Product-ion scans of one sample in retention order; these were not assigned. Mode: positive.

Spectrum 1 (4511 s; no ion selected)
474.6 <25>
503.1 <25>
522.2 <25>
535.3 <25>
592.5 <25>
592.8 <25>
593.0 <25>
593.5 <25>
603.8 <25>
604.0 <25>
604.3 <25>
604.7 <50>
605.0 <25>
605.2 <100>
605.6 <50>
605.9 <25>
608.0 <25>
621.0 <50>
649.6 <25>
833.0 <75>
833.8 <50>
858.9 <50>
859.1 <75>
859.8 <50>
861.2 <50>
979.4 <50>
1049.5 <50>
1148.4 <50>

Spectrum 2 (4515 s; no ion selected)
411.6 <25>
416.4 <25>
429.8 <25>
452.0 <25>
468.6 <25>
481.7 <25>
521.2 <50>
564.8 <25>
574.7 <25>
578.3 <25>
579.1 <25>
586.2 <25>
586.5 <25>
592.2 <25>
592.6 <75>
593.0 <50>
593.6 <25>
595.1 <50>
596.2 <75>
604.2 <50>
604.7 <75>
605.0 <50>
647.8 <50>
732.7 <50>
734.9 <25>
815.8 <50>
858.7 <50>
859.1 <100>

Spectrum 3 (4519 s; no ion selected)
449.6 <33>
455.1 <33>
455.7 <33>
528.7 <33>
535.6 <33>
550.4 <33>
573.4 <33>
579.6 <33>
580.6 <67>
586.5 <33>
586.8 <33>
592.4 <33>
592.7 <33>
592.9 <33>
593.5 <100>
593.8 <33>
594.3 <33>
604.7 <67>
605.5 <33>
605.7 <33>
620.9 <67>
761.2 <33>
801.7 <33>
816.7 <67>
832.5 <67>
832.7 <67>
833.1 <67>
834.1 <67>

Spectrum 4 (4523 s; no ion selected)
411.2 <33>
417.5 <67>
437.7 <33>
453.4 <67>
480.9 <33>
498.2 <33>
521.2 <33>
530.5 <33>
535.3 <33>
537.5 <33>
571.8 <33>
573.7 <67>
586.9 <67>
592.8 <67>
604.3 <67>
604.6 <67>
604.8 <67>
628.0 <67>
656.6 <67>
725.5 <67>
760.7 <67>
815.9 <67>
832.9 <100>
833.8 <67>
858.7 <67>
951.9 <67>
952.5 <67>
1141.1 <67>

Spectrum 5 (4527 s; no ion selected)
454.6 <100>
520.7 <50>
521.0 <50>
527.8 <100>
548.5 <50>
572.9 <50>
580.2 <50>
586.6 <50>
592.1 <50>
592.5 <50>
593.3 <50>
593.6 <50>
594.1 <50>
604.8 <100>
618.2 <100>
733.5 <100>
767.1 <50>
831.7 <50>
832.7 <100>
833.2 <100>
833.4 <100>
833.6 <50>
833.9 <50>
834.0 <100>
844.8 <100>
860.0 <100>
860.7 <100>
886.6 <100>

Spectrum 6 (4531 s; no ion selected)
404.8 <33>
428.4 <33>
437.9 <33>
470.2 <33>
498.4 <33>
499.8 <33>
519.7 <33>
522.0 <33>
547.8 <33>
586.8 <33>
592.8 <33>
593.0 <33>
604.1 <33>
604.4 <33>
604.7 <67>
605.2 <33>
605.4 <33>
605.9 <33>
619.3 <33>
704.8 <67>
759.3 <33>
760.6 <33>
761.1 <100>
789.7 <33>
794.6 <67>
832.9 <100>
833.5 <67>
859.5 <67>

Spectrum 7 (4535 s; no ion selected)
493.8 <33>
494.2 <33>
555.0 <33>
556.9 <33>
572.6 <33>
585.9 <33>
586.8 <33>
592.5 <100>
592.8 <67>
593.1 <33>
593.7 <33>
594.8 <67>
604.0 <33>
604.5 <33>
604.9 <33>
605.2 <100>
605.4 <33>
761.1 <33>
783.1 <33>
787.4 <67>
788.9 <33>
801.4 <33>
832.3 <33>
833.0 <100>
833.9 <100>
834.2 <67>
858.5 <67>
899.9 <67>

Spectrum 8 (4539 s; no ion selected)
412.3 <33>
468.9 <33>
490.9 <33>
509.7 <33>
555.0 <33>
586.9 <33>
592.7 <33>
604.7 <33>
605.1 <100>
605.9 <33>
647.0 <33>
648.8 <67>
689.6 <33>
733.7 <33>
738.3 <33>
747.2 <33>
756.6 <67>
759.1 <33>
760.6 <33>
764.5 <33>
788.0 <33>
790.3 <67>
815.8 <33>
830.9 <33>
832.5 <33>
832.9 <100>
833.3 <67>
833.6 <67>

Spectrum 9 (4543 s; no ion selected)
438.8 <25>
452.4 <25>
456.0 <25>
466.1 <50>
481.8 <50>
487.9 <50>
489.4 <25>
491.0 <25>
492.2 <25>
518.3 <25>
574.4 <25>
592.6 <50>
592.9 <25>
603.7 <25>
604.3 <50>
604.6 <25>
604.9 <75>
605.6 <25>
648.4 <50>
681.5 <50>
832.3 <75>
832.6 <100>
832.8 <75>
833.0 <100>
833.2 <50>
833.5 <50>
860.0 <50>
861.3 <50>

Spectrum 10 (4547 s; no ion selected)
406.8 <25>
409.8 <25>
418.2 <25>
467.0 <25>
480.5 <25>
480.7 <25>
514.7 <25>
572.6 <25>
589.0 <50>
592.2 <25>
592.6 <25>
592.9 <50>
593.2 <25>
604.2 <25>
604.5 <25>
604.8 <100>
605.5 <25>
606.1 <50>
731.6 <25>
749.3 <25>
757.9 <25>
764.0 <50>
789.8 <50>
831.0 <25>
833.1 <50>
858.6 <50>
924.8 <50>
950.9 <50>

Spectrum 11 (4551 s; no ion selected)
425.3 <12>
426.1 <12>
456.6 <12>
480.4 <12>
488.4 <12>
508.5 <12>
510.5 <25>
552.2 <12>
566.3 <12>
570.2 <12>
589.7 <12>
592.5 <25>
593.1 <25>
594.5 <12>
604.2 <38>
604.5 <100>
605.0 <12>
606.0 <38>
619.3 <12>
627.0 <12>
662.1 <12>
735.6 <25>
748.5 <25>
832.5 <25>
832.7 <25>
833.0 <25>
833.2 <25>
834.0 <38>

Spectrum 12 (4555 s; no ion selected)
488.8 <50>
490.2 <50>
492.5 <50>
551.4 <50>
592.3 <50>
592.9 <50>
593.4 <50>
594.5 <50>
601.0 <50>
604.2 <50>
604.5 <50>
604.8 <100>
617.1 <50>
747.4 <100>
749.6 <50>
758.9 <50>
775.5 <50>
778.0 <50>
786.6 <100>
788.7 <50>
800.4 <50>
832.5 <50>
832.9 <50>
833.5 <100>
847.2 <100>
858.9 <50>
860.2 <50>
1133.0 <100>

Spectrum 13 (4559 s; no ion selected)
484.9 <67>
535.6 <33>
564.3 <33>
573.1 <33>
586.6 <33>
592.2 <100>
592.6 <100>
592.9 <67>
593.8 <33>
594.2 <33>
604.2 <33>
604.5 <67>
604.9 <100>
605.2 <67>
618.7 <33>
654.7 <33>
704.2 <67>
704.4 <33>
714.5 <33>
720.0 <33>
721.0 <33>
732.5 <67>
760.5 <100>
762.3 <33>
787.0 <67>
831.7 <67>
832.8 <100>
884.6 <100>

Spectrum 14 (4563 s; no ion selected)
456.5 <33>
490.4 <33>
539.4 <33>
564.2 <33>
564.4 <33>
574.6 <33>
587.2 <33>
592.3 <33>
592.5 <33>
592.9 <67>
603.9 <33>
604.2 <67>
604.7 <67>
605.0 <67>
605.2 <33>
605.5 <67>
605.7 <100>
606.1 <67>
619.7 <33>
634.7 <33>
649.6 <33>
655.5 <33>
681.7 <33>
733.2 <33>
832.6 <67>
833.0 <67>
833.4 <67>
929.0 <100>

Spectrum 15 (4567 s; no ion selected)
413.9 <33>
415.5 <33>
439.7 <33>
496.8 <33>
530.3 <33>
541.8 <33>
564.5 <33>
604.0 <33>
604.2 <33>
604.4 <100>
604.6 <67>
606.0 <33>
606.9 <33>
634.7 <33>
638.6 <33>
655.6 <33>
665.7 <33>
720.1 <33>
748.6 <33>
753.0 <33>
758.0 <33>
761.7 <67>
762.4 <67>
783.3 <67>
832.3 <67>
832.6 <67>
833.0 <67>
833.7 <67>

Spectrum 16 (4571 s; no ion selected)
416.2 <33>
452.6 <33>
481.0 <33>
481.5 <33>
494.6 <33>
516.2 <33>
564.1 <33>
564.8 <67>
565.0 <33>
592.2 <33>
592.7 <100>
593.0 <100>
594.0 <33>
604.0 <33>
604.3 <67>
604.6 <100>
604.9 <33>
605.4 <67>
773.4 <100>
817.3 <67>
832.7 <100>
832.9 <100>
833.1 <67>
924.7 <67>
926.4 <67>
988.9 <67>
1019.6 <67>
1049.1 <67>

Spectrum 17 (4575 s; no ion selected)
422.8 <33>
427.8 <33>
454.1 <33>
474.6 <33>
474.9 <33>
498.1 <33>
589.0 <67>
592.2 <67>
592.6 <100>
593.1 <33>
593.5 <67>
593.8 <100>
594.8 <33>
603.9 <33>
604.5 <100>
604.7 <67>
604.9 <67>
605.5 <33>
606.3 <33>
690.7 <33>
699.9 <33>
716.3 <33>
761.9 <67>
771.1 <33>
786.5 <33>
832.7 <67>
833.7 <67>
1030.4 <67>

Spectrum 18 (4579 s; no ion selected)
411.1 <25>
432.2 <50>
437.6 <25>
454.5 <25>
468.9 <50>
527.3 <25>
530.4 <25>
535.2 <25>
544.6 <25>
592.5 <75>
592.8 <50>
604.2 <50>
604.6 <25>
604.8 <75>
605.0 <25>
605.2 <100>
620.9 <50>
703.8 <25>
727.4 <25>
747.2 <25>
761.1 <25>
762.5 <25>
762.8 <25>
786.9 <25>
826.2 <25>
831.7 <25>
832.6 <25>
951.5 <50>

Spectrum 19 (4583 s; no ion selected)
426.6 <50>
479.6 <50>
482.3 <50>
492.5 <50>
564.4 <50>
585.8 <50>
586.6 <50>
587.1 <50>
592.5 <50>
592.8 <50>
593.1 <50>
601.5 <50>
604.5 <100>
604.8 <50>
605.0 <50>
605.2 <50>
606.4 <100>
607.6 <50>
614.9 <50>
619.6 <50>
635.1 <50>
721.0 <50>
732.6 <50>
732.8 <50>
761.1 <50>
917.0 <100>
920.4 <100>
1005.7 <100>

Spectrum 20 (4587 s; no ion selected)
405.3 <33>
429.2 <33>
452.4 <33>
465.8 <67>
480.4 <33>
485.5 <33>
514.8 <33>
564.6 <33>
565.2 <33>
572.3 <33>
574.3 <33>
592.3 <67>
592.9 <67>
593.5 <33>
598.8 <33>
603.8 <33>
604.4 <100>
604.7 <33>
605.7 <33>
606.1 <33>
606.7 <67>
608.4 <33>
646.5 <67>
660.8 <67>
749.9 <67>
832.5 <67>
858.6 <67>
900.9 <100>

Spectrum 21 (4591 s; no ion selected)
401.2 <50>
435.9 <50>
451.7 <50>
462.7 <50>
464.3 <50>
480.5 <50>
540.9 <50>
575.1 <50>
581.3 <50>
592.1 <50>
592.6 <50>
592.8 <50>
593.0 <100>
593.4 <50>
604.2 <50>
604.4 <100>
604.8 <100>
605.1 <50>
605.4 <100>
606.6 <50>
606.8 <50>
618.6 <50>
648.7 <50>
649.3 <50>
901.6 <100>
1030.7 <100>
1078.0 <100>
1160.4 <100>

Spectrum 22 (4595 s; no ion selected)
413.2 <33>
442.7 <33>
463.6 <33>
475.6 <33>
482.4 <67>
531.6 <67>
557.5 <33>
578.7 <33>
592.4 <33>
592.8 <33>
593.4 <67>
594.3 <33>
604.1 <33>
604.3 <33>
604.7 <100>
604.9 <67>
605.1 <67>
605.6 <33>
606.8 <33>
618.8 <33>
640.2 <67>
686.4 <67>
732.2 <33>
734.6 <33>
784.3 <67>
787.0 <67>
926.3 <67>
951.3 <67>

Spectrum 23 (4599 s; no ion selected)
405.2 <33>
422.7 <33>
437.3 <33>
443.5 <33>
454.3 <33>
465.4 <33>
480.4 <33>
481.3 <33>
488.7 <33>
533.3 <33>
567.9 <33>
573.5 <33>
586.9 <33>
592.9 <67>
604.0 <67>
604.9 <67>
646.8 <67>
657.5 <67>
680.3 <67>
732.4 <67>
751.1 <33>
760.0 <33>
761.5 <33>
770.0 <33>
773.1 <33>
902.6 <67>
924.0 <67>
1099.1 <100>

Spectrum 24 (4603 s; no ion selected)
465.5 <20>
592.2 <60>
592.6 <20>
592.8 <20>
598.3 <20>
603.7 <20>
604.0 <20>
604.3 <20>
604.6 <40>
604.8 <100>
605.0 <60>
605.6 <20>
605.8 <20>
631.7 <20>
646.6 <20>
746.6 <20>
747.8 <20>
761.5 <60>
776.3 <20>
786.1 <20>
800.1 <20>
816.8 <20>
829.8 <20>
833.0 <20>
834.9 <20>
858.8 <40>
900.8 <40>
902.6 <40>

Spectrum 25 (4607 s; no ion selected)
426.4 <33>
483.6 <33>
502.3 <33>
522.4 <33>
563.6 <33>
586.6 <67>
592.7 <67>
599.1 <33>
604.5 <67>
606.5 <67>
618.4 <33>
633.5 <100>
646.5 <67>
650.6 <33>
716.5 <33>
732.3 <33>
747.0 <33>
768.6 <67>
786.9 <33>
788.2 <33>
794.7 <33>
804.0 <33>
828.1 <33>
831.9 <33>
845.0 <67>
859.8 <67>
926.5 <67>
981.5 <67>

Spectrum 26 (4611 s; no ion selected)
415.8 <33>
417.1 <33>
420.6 <67>
468.7 <33>
478.6 <33>
481.0 <33>
481.3 <33>
504.6 <33>
516.8 <33>
528.1 <33>
546.3 <33>
563.5 <67>
564.5 <33>
581.4 <33>
586.2 <33>
600.3 <33>
604.2 <100>
604.4 <33>
604.7 <33>
605.2 <67>
605.4 <33>
684.7 <67>
735.5 <33>
777.0 <33>
815.1 <33>
927.0 <67>
927.3 <67>
929.1 <67>

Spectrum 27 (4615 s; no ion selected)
424.4 <25>
432.5 <25>
470.6 <25>
480.6 <25>
481.7 <25>
493.6 <25>
530.4 <25>
554.7 <25>
564.9 <25>
573.7 <25>
592.0 <25>
592.3 <75>
592.7 <25>
592.9 <25>
604.3 <25>
604.5 <25>
604.7 <75>
605.7 <50>
678.6 <25>
686.7 <25>
786.4 <50>
815.0 <50>
817.0 <100>
833.1 <50>
900.8 <100>
926.4 <50>
927.0 <50>
932.9 <50>

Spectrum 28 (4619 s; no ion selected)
400.8 <25>
475.5 <50>
478.8 <25>
479.9 <25>
494.1 <25>
539.0 <25>
540.5 <25>
586.6 <25>
592.5 <25>
592.7 <25>
592.9 <25>
593.7 <25>
604.2 <50>
604.5 <100>
604.7 <25>
605.4 <75>
606.3 <25>
618.7 <25>
664.2 <25>
679.9 <25>
733.3 <25>
826.5 <25>
832.7 <25>
834.0 <50>
901.3 <50>
982.9 <50>
993.5 <50>
1071.8 <50>

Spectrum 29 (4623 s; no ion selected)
406.8 <25>
420.7 <25>
427.2 <50>
465.5 <25>
592.2 <75>
592.9 <25>
593.2 <25>
594.8 <25>
604.8 <50>
606.3 <25>
608.5 <25>
613.6 <25>
696.6 <25>
748.1 <25>
760.4 <25>
761.9 <25>
768.7 <25>
786.9 <25>
789.5 <25>
797.0 <25>
832.2 <25>
832.4 <25>
901.1 <50>
926.2 <50>
927.0 <100>
928.2 <50>
976.8 <75>
977.6 <50>

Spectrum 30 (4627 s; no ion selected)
411.7 <25>
452.5 <25>
454.8 <25>
466.9 <25>
480.2 <25>
537.8 <25>
572.7 <25>
586.5 <25>
592.5 <25>
593.0 <50>
594.5 <25>
596.4 <25>
604.7 <100>
605.0 <50>
606.1 <50>
618.5 <25>
679.9 <25>
732.9 <25>
753.6 <25>
763.8 <25>
777.3 <25>
786.6 <25>
832.7 <50>
833.0 <50>
833.2 <25>
901.3 <50>
901.7 <50>
926.9 <50>

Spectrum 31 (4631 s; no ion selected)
411.2 <33>
480.3 <33>
481.4 <33>
510.2 <33>
516.9 <33>
564.7 <33>
572.6 <33>
584.8 <33>
592.2 <33>
592.9 <33>
593.2 <33>
594.5 <33>
604.0 <33>
604.4 <33>
604.8 <100>
605.0 <67>
605.2 <67>
620.4 <33>
671.3 <67>
704.6 <33>
743.9 <33>
760.2 <33>
787.6 <33>
787.8 <33>
800.9 <33>
833.1 <33>
833.3 <67>
926.2 <67>

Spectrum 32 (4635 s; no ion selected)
439.7 <33>
480.7 <33>
492.3 <33>
508.7 <33>
530.4 <33>
546.8 <33>
565.6 <67>
586.4 <33>
592.4 <67>
592.7 <67>
593.7 <67>
597.0 <33>
603.7 <100>
604.3 <33>
604.6 <67>
604.9 <100>
605.8 <33>
615.4 <33>
618.0 <33>
625.7 <33>
761.8 <67>
815.2 <67>
833.4 <67>
901.2 <67>
901.8 <67>
902.3 <67>
926.3 <67>
1074.3 <67>

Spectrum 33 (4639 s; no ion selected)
425.5 <33>
436.7 <33>
464.3 <17>
574.0 <17>
575.3 <17>
592.7 <50>
593.3 <33>
604.2 <17>
604.4 <50>
604.6 <100>
604.9 <33>
606.5 <17>
634.8 <17>
641.4 <33>
648.3 <33>
649.3 <17>
665.1 <17>
732.9 <33>
786.0 <33>
814.0 <33>
885.7 <33>
900.8 <33>
901.0 <67>
901.7 <33>
927.3 <33>
927.7 <33>
928.8 <33>
1033.5 <33>

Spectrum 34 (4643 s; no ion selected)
413.9 <33>
415.6 <33>
510.5 <33>
568.9 <33>
592.6 <33>
604.2 <67>
604.5 <100>
605.0 <33>
605.3 <33>
605.8 <33>
606.2 <33>
621.7 <33>
647.3 <33>
664.7 <33>
703.4 <33>
718.7 <33>
745.9 <67>
746.5 <33>
760.3 <33>
760.5 <67>
761.5 <33>
765.8 <33>
775.4 <33>
787.2 <33>
806.0 <33>
900.8 <100>
901.1 <100>
901.8 <67>

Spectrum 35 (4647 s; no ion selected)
406.9 <67>
413.8 <33>
428.7 <33>
466.6 <33>
479.7 <33>
480.3 <67>
481.0 <33>
492.6 <33>
522.2 <33>
528.8 <33>
541.7 <33>
565.0 <33>
586.4 <33>
592.7 <100>
592.9 <33>
593.8 <33>
604.3 <67>
604.8 <33>
605.6 <100>
606.1 <33>
666.9 <33>
729.6 <33>
762.6 <33>
900.5 <100>
901.3 <67>
902.7 <67>
927.8 <67>
928.9 <67>

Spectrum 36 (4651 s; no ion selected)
422.4 <20>
455.5 <20>
463.0 <20>
564.5 <20>
572.8 <20>
577.7 <20>
592.0 <20>
592.5 <20>
592.8 <60>
593.0 <20>
600.3 <20>
603.7 <20>
604.0 <20>
604.5 <40>
604.8 <40>
605.0 <40>
606.6 <40>
728.0 <40>
815.1 <40>
896.9 <40>
900.9 <60>
926.3 <40>
927.0 <40>
927.3 <40>
928.1 <100>
928.9 <40>
1036.7 <40>
1094.4 <40>

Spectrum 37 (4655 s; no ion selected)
437.5 <33>
453.5 <33>
458.7 <33>
482.3 <33>
565.3 <33>
572.5 <33>
581.1 <33>
592.2 <67>
592.7 <33>
593.6 <33>
594.6 <33>
604.5 <33>
604.7 <33>
605.1 <33>
605.6 <67>
605.8 <67>
606.5 <33>
620.6 <33>
703.7 <33>
718.4 <33>
747.4 <67>
811.3 <67>
900.6 <67>
901.1 <100>
901.4 <67>
925.9 <100>
926.8 <67>
927.4 <67>

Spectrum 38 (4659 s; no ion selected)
405.8 <67>
425.2 <33>
453.9 <33>
465.7 <33>
478.7 <33>
484.5 <33>
508.1 <67>
508.6 <33>
535.3 <67>
572.3 <67>
574.8 <33>
581.6 <33>
592.4 <33>
592.6 <33>
593.4 <33>
593.7 <67>
604.4 <100>
604.7 <100>
605.0 <100>
758.4 <67>
834.0 <67>
875.6 <67>
901.0 <100>
901.2 <100>
902.9 <67>
926.6 <100>
926.9 <67>
1058.0 <67>

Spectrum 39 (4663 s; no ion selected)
414.5 <33>
452.3 <67>
521.0 <33>
565.6 <33>
574.9 <33>
592.4 <33>
593.0 <67>
593.7 <67>
595.5 <33>
599.2 <33>
603.7 <33>
604.3 <33>
604.7 <67>
604.9 <67>
605.5 <67>
611.8 <33>
634.6 <33>
649.5 <33>
717.4 <33>
722.4 <33>
760.6 <33>
778.2 <67>
815.8 <33>
875.3 <67>
900.9 <67>
901.3 <100>
926.8 <67>
927.2 <100>

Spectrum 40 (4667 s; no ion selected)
451.7 <20>
458.5 <40>
468.5 <20>
488.4 <20>
495.4 <20>
499.3 <20>
545.0 <20>
563.1 <20>
592.7 <20>
593.2 <20>
604.1 <20>
604.4 <40>
604.6 <40>
604.9 <60>
606.2 <20>
723.2 <40>
731.2 <40>
760.7 <40>
776.4 <40>
832.9 <40>
900.7 <40>
901.0 <100>
901.2 <40>
902.1 <40>
902.3 <40>
927.8 <40>
1062.3 <40>
1153.2 <40>

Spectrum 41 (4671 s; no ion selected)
421.8 <67>
435.7 <33>
444.3 <33>
481.0 <33>
493.0 <33>
509.8 <33>
518.5 <33>
539.7 <67>
540.9 <67>
592.2 <67>
592.6 <100>
604.2 <100>
604.5 <67>
604.9 <100>
605.2 <67>
606.6 <100>
752.6 <100>
760.4 <67>
786.8 <67>
875.8 <67>
900.2 <67>
900.9 <100>
901.1 <67>
902.3 <67>
902.9 <67>
928.1 <67>
928.8 <67>
929.3 <67>

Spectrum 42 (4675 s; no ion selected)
410.3 <33>
452.8 <67>
463.0 <33>
469.3 <67>
487.3 <33>
522.6 <33>
550.3 <33>
575.6 <33>
592.3 <33>
592.5 <67>
592.8 <33>
593.5 <33>
593.9 <33>
594.3 <33>
604.3 <67>
604.5 <67>
604.8 <67>
605.0 <67>
782.6 <67>
832.8 <67>
846.5 <67>
900.4 <100>
900.7 <67>
901.0 <100>
901.7 <67>
902.1 <100>
902.3 <100>
1025.9 <67>

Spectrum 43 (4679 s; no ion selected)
413.6 <67>
428.5 <33>
438.1 <33>
508.5 <33>
517.0 <33>
524.7 <33>
530.0 <67>
572.1 <33>
573.1 <67>
586.0 <33>
592.5 <67>
592.7 <33>
592.9 <100>
593.4 <100>
603.9 <67>
604.2 <33>
604.5 <33>
604.8 <67>
605.3 <33>
605.8 <33>
608.4 <33>
612.5 <33>
647.1 <100>
788.8 <67>
799.1 <67>
900.4 <67>
900.8 <67>
927.4 <100>

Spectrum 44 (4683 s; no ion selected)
521.1 <25>
575.0 <25>
589.8 <25>
592.3 <25>
592.9 <25>
593.1 <50>
593.7 <25>
594.7 <25>
598.8 <25>
604.3 <25>
604.6 <100>
604.8 <75>
605.1 <25>
605.7 <25>
605.9 <50>
606.5 <25>
761.4 <50>
874.8 <50>
875.8 <75>
876.0 <50>
900.7 <50>
901.0 <50>
901.3 <50>
901.5 <50>
902.1 <50>
902.5 <50>
902.8 <50>
926.4 <50>

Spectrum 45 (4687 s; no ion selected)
413.9 <20>
486.1 <20>
507.7 <20>
511.9 <20>
592.4 <20>
592.9 <80>
593.2 <40>
604.0 <40>
604.3 <20>
604.6 <20>
604.8 <20>
605.2 <20>
606.0 <20>
618.3 <20>
620.7 <20>
633.4 <20>
634.9 <40>
683.1 <20>
724.4 <20>
875.1 <40>
900.6 <60>
901.0 <100>
901.7 <40>
926.7 <40>
927.5 <40>
1021.2 <40>
1028.3 <40>
1045.7 <40>

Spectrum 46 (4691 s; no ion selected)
420.5 <20>
461.5 <20>
465.6 <20>
492.8 <20>
536.3 <20>
587.0 <20>
592.3 <40>
592.8 <40>
604.5 <60>
604.7 <40>
621.9 <40>
663.7 <40>
832.8 <40>
859.2 <40>
875.1 <40>
876.5 <40>
877.4 <40>
900.4 <80>
900.7 <100>
901.0 <60>
901.3 <80>
901.5 <40>
901.7 <40>
902.1 <40>
902.7 <40>
926.4 <40>
927.7 <40>
983.0 <40>

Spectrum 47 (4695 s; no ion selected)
436.7 <20>
480.8 <20>
522.5 <40>
530.1 <20>
539.6 <40>
544.5 <40>
557.3 <20>
572.6 <20>
585.9 <20>
587.6 <20>
592.7 <40>
593.2 <20>
604.5 <40>
605.2 <40>
800.8 <20>
860.1 <40>
874.1 <40>
874.6 <60>
875.0 <40>
875.2 <20>
875.3 <40>
876.0 <20>
900.5 <60>
900.9 <100>
901.2 <40>
902.4 <40>
1014.0 <40>
1035.3 <40>

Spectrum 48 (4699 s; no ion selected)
423.1 <33>
465.7 <33>
480.7 <33>
513.8 <33>
514.8 <33>
564.1 <33>
572.5 <67>
574.5 <33>
586.3 <33>
587.2 <67>
592.7 <33>
593.5 <33>
604.7 <67>
646.7 <67>
789.0 <67>
789.2 <67>
850.1 <67>
874.3 <67>
874.5 <67>
874.8 <100>
875.2 <100>
875.9 <100>
900.5 <67>
900.9 <67>
902.1 <100>
903.1 <67>
926.8 <67>
927.5 <67>

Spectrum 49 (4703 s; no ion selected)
432.8 <20>
437.9 <20>
439.3 <20>
458.8 <20>
468.6 <20>
480.3 <20>
480.5 <20>
513.4 <20>
515.9 <20>
536.2 <40>
574.8 <20>
592.5 <20>
592.7 <20>
593.0 <20>
604.3 <60>
604.6 <100>
604.8 <20>
772.5 <40>
874.8 <40>
874.8 <60>
876.0 <40>
900.9 <40>
901.2 <100>
901.4 <60>
901.7 <40>
902.0 <40>
1043.2 <40>
1062.1 <40>

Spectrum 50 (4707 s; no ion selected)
402.9 <25>
445.1 <25>
451.9 <25>
458.8 <25>
501.8 <25>
531.7 <25>
549.1 <25>
572.7 <25>
586.7 <50>
592.2 <25>
592.5 <25>
592.9 <25>
593.9 <25>
604.5 <25>
620.6 <50>
761.1 <50>
814.1 <25>
832.8 <50>
874.6 <50>
874.9 <50>
875.2 <50>
875.5 <50>
900.9 <100>
901.6 <50>
901.9 <50>
902.2 <50>
925.7 <50>
1116.2 <50>

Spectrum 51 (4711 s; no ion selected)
411.3 <25>
465.9 <75>
480.3 <25>
497.4 <25>
508.0 <25>
524.0 <25>
544.9 <25>
570.3 <25>
592.3 <25>
593.0 <50>
604.4 <50>
604.6 <50>
605.1 <50>
605.6 <75>
607.2 <50>
637.0 <50>
789.2 <50>
874.4 <50>
874.8 <75>
876.7 <50>
900.8 <50>
901.0 <100>
901.3 <75>
901.6 <50>
901.9 <50>
902.3 <75>
927.4 <50>
1117.2 <50>

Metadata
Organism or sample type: Mus musculus
Mass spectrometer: ABI Sciex 4000 QTrap
Sample: material: cultured mouse embryonic fibroblasts; method: reversed phase, PC detection; chromatography: Reversed phase; Aquity BEH C18 (150 × 1.0 mm, 1.7 μm)
Data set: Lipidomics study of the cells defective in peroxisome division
